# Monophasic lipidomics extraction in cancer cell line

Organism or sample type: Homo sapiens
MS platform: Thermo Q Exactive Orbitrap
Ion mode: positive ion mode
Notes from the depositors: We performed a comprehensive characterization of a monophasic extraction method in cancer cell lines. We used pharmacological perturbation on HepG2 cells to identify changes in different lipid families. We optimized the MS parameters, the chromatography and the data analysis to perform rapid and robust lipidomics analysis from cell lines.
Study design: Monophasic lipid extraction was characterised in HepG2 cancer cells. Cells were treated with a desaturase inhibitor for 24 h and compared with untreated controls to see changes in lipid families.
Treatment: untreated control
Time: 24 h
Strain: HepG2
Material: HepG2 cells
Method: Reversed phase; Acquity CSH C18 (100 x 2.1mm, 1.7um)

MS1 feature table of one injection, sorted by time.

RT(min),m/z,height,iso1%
16.65,279.1539,4.0e5,-
17.19,279.1538,4.1e5,-
17.23,280.1626,3.6e6,10
17.25,413.2673,6.7e5,-
17.37,366.2649,3.9e6,-
17.37,380.2805,1.4e6,25
17.40,338.2334,2.4e5,-
17.42,367.2683,8.8e5,-
17.55,279.1537,4.5e5,-
17.61,265.1441,5.9e5,-
17.66,263.2700,1.2e6,15
17.82,249.2543,8.0e5,-
17.90,303.2260,2.5e5,-
18.21,404.8487,8.3e5,-
18.21,380.2803,7.2e5,-
18.21,524.8087,4.3e5,-
18.21,644.7671,3.6e5,-
18.21,764.7251,3.4e5,-
18.22,284.8890,5.0e5,-
18.22,301.1415,4.7e6,18
18.22,366.2645,2.1e6,23
18.22,884.6836,2.7e5,-
18.22,1004.6429,2.5e5,-
18.25,982.6615,7.6e5,-
18.26,1080.6380,4.7e5,-
18.26,638.7590,2.4e5,-
18.27,502.8257,3.0e6,1
18.27,622.7844,2.8e6,-
18.27,742.7434,2.0e6,1
18.27,862.7024,1.1e6,-
18.27,960.6791,7.1e5,-
18.27,1102.6208,4.7e5,-
18.27,736.7292,3.3e5,-
18.27,856.6881,3.0e5,-
18.27,976.6477,2.4e5,-
18.29,840.7201,8.2e5,-
18.29,1058.6561,5.6e5,-
18.29,1178.6155,3.8e5,-
18.30,720.7615,1.2e6,-
18.30,938.6970,8.1e5,-
